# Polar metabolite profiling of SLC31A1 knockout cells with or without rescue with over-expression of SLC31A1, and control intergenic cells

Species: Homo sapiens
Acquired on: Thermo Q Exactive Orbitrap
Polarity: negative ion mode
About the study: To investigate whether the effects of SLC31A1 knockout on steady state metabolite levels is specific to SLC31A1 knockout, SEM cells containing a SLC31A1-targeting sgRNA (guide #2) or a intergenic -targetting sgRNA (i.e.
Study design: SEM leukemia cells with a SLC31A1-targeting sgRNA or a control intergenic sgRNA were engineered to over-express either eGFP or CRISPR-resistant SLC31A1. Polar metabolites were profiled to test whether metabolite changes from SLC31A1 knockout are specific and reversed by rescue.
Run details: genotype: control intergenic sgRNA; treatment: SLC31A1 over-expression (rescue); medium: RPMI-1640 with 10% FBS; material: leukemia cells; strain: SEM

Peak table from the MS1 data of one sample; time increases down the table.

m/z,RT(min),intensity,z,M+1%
118.041,6.47,1.0e6,-,-
121.052,6.47,9.8e5,-,-
186.078,6.47,7.7e5,-,-
133.052,6.47,7.2e5,-,-
116.025,6.47,7.0e5,-,-
105.046,6.47,6.7e5,-,-
245.030,6.47,5.9e5,-,-
139.007,6.47,5.7e5,-,-
198.078,6.47,5.5e5,-,-
288.917,6.47,5.0e5,-,-
144.057,6.47,4.8e5,-,-
426.937,6.49,5.1e6,-,-
106.996,6.49,3.9e6,-,-
245.015,6.49,3.6e6,-,-
123.999,6.49,2.8e6,-,-
98.743,6.49,1.5e6,-,-
157.052,6.49,1.2e6,-,-
394.923,6.49,1.1e6,-,-
534.979,6.49,1.1e6,-,-
286.919,6.49,9.8e5,-,-
277.995,6.49,9.5e5,-,-
271.105,6.49,8.5e5,-,-
293.176,6.49,8.0e5,-,-
503.007,6.49,7.6e5,-,-
242.103,6.49,5.8e5,-,-
428.931,6.49,5.7e5,-,-
188.093,6.49,5.6e5,-,-
150.002,6.49,5.5e5,-,-
566.969,6.49,5.5e5,-,-
224.997,6.49,5.2e5,-,-
187.062,6.49,5.1e5,-,-
394.877,6.49,5.0e5,-,-
239.140,6.49,4.8e5,-,-
276.987,6.52,5.3e6,-,-
231.989,6.52,5.0e6,-,-
87.885,6.52,3.5e6,-,-
245.971,6.52,3.3e6,-,-
232.973,6.52,3.0e6,-,-
107.991,6.52,2.8e6,-,-
181.991,6.52,2.6e6,-,-
606.053,6.52,2.6e6,1,35
625.949,6.52,2.5e6,-,-
812.919,6.52,2.0e6,-,-
416.947,6.52,2.0e6,1,17
335.016,6.52,1.9e6,-,-
87.883,6.52,1.9e6,-,-
198.014,6.52,1.8e6,-,-
154.963,6.52,1.7e6,-,-
148.994,6.52,1.6e6,-,-
151.981,6.52,1.5e6,-,-
398.956,6.52,1.3e6,-,-
154.996,6.52,1.2e6,-,-
410.959,6.52,1.2e6,-,-
393.982,6.52,1.1e6,-,-
261.948,6.52,1.1e6,-,-
185.968,6.52,9.9e5,-,-
301.011,6.52,9.0e5,-,-
380.987,6.52,6.0e5,-,-
321.001,6.52,5.7e5,-,-
461.982,6.52,5.7e5,-,-
151.994,6.52,5.3e5,-,-
184.961,6.52,5.2e5,-,-
641.944,6.54,2.3e6,-,-
625.949,6.59,4.2e6,1,30
269.039,6.59,3.0e6,-,-
260.993,6.59,2.8e6,-,-
316.039,6.59,2.0e6,-,-
248.973,6.59,1.8e6,-,-
458.902,6.59,1.6e6,-,-
416.947,6.59,1.5e6,-,-
321.985,6.59,1.2e6,-,-
246.023,6.59,1.1e6,-,-
532.963,6.59,4.8e5,-,-
277.943,6.60,3.5e6,-,-
276.987,6.60,2.9e6,-,-
606.053,6.60,2.2e6,-,-
245.971,6.60,1.8e6,-,-
273.976,6.60,1.7e6,-,-
303.974,6.60,1.6e6,-,-
275.979,6.60,1.6e6,-,-
231.989,6.60,8.0e5,-,-
257.996,6.62,4.9e5,-,-
272.002,6.62,6.8e5,-,-
248.973,6.65,2.5e6,-,-
494.890,6.65,2.3e6,-,-
107.036,6.65,2.1e6,-,-
246.023,6.65,7.2e5,-,-
154.984,6.65,6.5e5,-,-
232.974,6.65,5.9e5,-,-
88.004,6.65,5.8e5,-,-
95.025,6.65,5.1e5,-,-
153.990,6.65,4.9e5,-,-
145.052,6.68,1.5e6,-,-
248.973,6.73,2.7e6,-,-
606.053,6.75,3.2e6,1,35
416.947,6.75,1.9e6,-,-
395.940,6.75,8.7e5,-,-
461.982,6.75,7.9e5,-,-
274.000,6.75,5.6e5,-,-
625.949,6.76,5.2e6,1,20
260.993,6.76,4.8e6,1,20
641.944,6.76,4.2e6,1,26
275.979,6.76,3.7e6,-,-
303.974,6.76,3.5e6,1,16
245.971,6.76,3.5e6,1,19
273.976,6.76,3.4e6,-,-
812.920,6.76,2.5e6,-,-
492.932,6.76,2.3e6,1,21
87.883,6.76,2.3e6,-,-
261.980,6.76,2.0e6,-,-
139.989,6.76,1.8e6,-,-
98.743,6.76,1.6e6,-,-
410.959,6.76,1.5e6,1,15
393.982,6.76,1.4e6,-,-
398.956,6.76,1.4e6,1,25
261.948,6.76,1.3e6,-,-
394.758,6.76,1.1e6,-,-
475.002,6.76,1.1e6,-,-
593.959,6.76,1.0e6,-,-
228.012,6.76,1.0e6,-,-
107.991,6.76,1.0e6,-,-
380.987,6.76,1.0e6,-,-
335.016,6.76,9.9e5,-,-
242.981,6.76,9.5e5,-,-
395.178,6.76,9.3e5,-,-
673.916,6.76,8.3e5,-,-
138.002,6.76,8.0e5,-,-
232.974,6.76,6.3e5,-,-
227.004,6.76,6.2e5,-,-
261.966,6.76,6.1e5,-,-
365.974,6.76,6.1e5,-,-
230.981,6.76,6.1e5,-,-
379.007,6.76,6.0e5,-,-
566.969,6.76,5.8e5,1,25
233.981,6.76,5.4e5,-,-
407.001,6.76,5.0e5,-,-
309.915,6.78,5.1e5,-,-
394.986,6.78,4.0e6,1,20
395.000,6.78,2.4e6,-,-
132.057,6.78,1.2e6,-,-
148.051,6.78,1.2e6,-,-
154.963,6.78,9.9e5,-,-
151.981,6.78,8.7e5,-,-
171.067,6.78,8.6e5,-,-
395.989,6.78,7.7e5,-,-
321.985,6.78,7.1e5,-,-
395.015,6.78,5.9e5,-,-
292.964,6.78,5.2e5,-,-
171.987,6.78,5.0e5,-,-
628.035,6.78,4.9e5,-,-
185.968,6.78,4.9e5,-,-
303.020,6.78,4.9e5,-,-
534.979,6.80,5.0e5,-,-
494.890,6.81,4.3e6,1,26
248.973,6.81,3.2e6,-,-
106.996,6.81,2.7e6,-,-
460.900,6.81,9.1e5,-,-
297.912,6.81,7.6e5,-,-
201.025,6.81,7.0e5,-,-
295.885,6.81,7.0e5,-,-
477.889,6.81,6.0e5,-,-
242.103,6.81,5.0e5,-,-
532.963,6.81,4.9e5,-,-
72.993,6.84,1.0e6,-,-
196.979,6.84,8.0e5,-,-
171.139,6.84,5.6e5,-,-
494.890,6.86,4.1e6,-,-
248.973,6.86,3.2e6,-,-
194.906,6.86,2.5e6,-,-
458.902,6.86,2.2e6,1,18
75.009,6.86,1.3e6,-,-
116.928,6.86,1.2e6,-,-
286.919,6.86,6.8e5,-,-
297.883,6.86,5.7e5,-,-
245.947,6.86,5.4e5,-,-
272.883,6.86,4.9e5,-,-
83.025,6.89,2.9e6,-,-
422.996,6.89,4.9e5,-,-
434.128,6.91,9.1e5,1,21
351.011,6.94,2.1e6,-,-
335.017,6.94,1.1e6,-,-
339.123,6.94,9.7e5,1,11
150.017,6.94,5.1e5,-,-
146.025,6.94,4.9e5,-,-
576.079,6.97,2.4e6,1,26
760.963,6.97,1.3e6,-,-
386.973,6.97,1.2e6,1,20
121.029,6.97,1.2e6,-,-
752.971,6.97,1.1e6,-,-
782.945,6.97,8.1e5,-,-
774.958,6.97,7.2e5,-,-
389.012,6.97,7.2e5,1,29
211.018,6.97,6.4e5,-,-
598.061,6.97,6.1e5,1,24
625.949,6.99,2.7e6,-,-
494.891,6.99,2.3e6,-,-
277.943,6.99,1.9e6,-,-
245.971,6.99,1.1e6,-,-
595.976,6.99,1.1e6,1,33
534.979,6.99,8.5e5,1,22
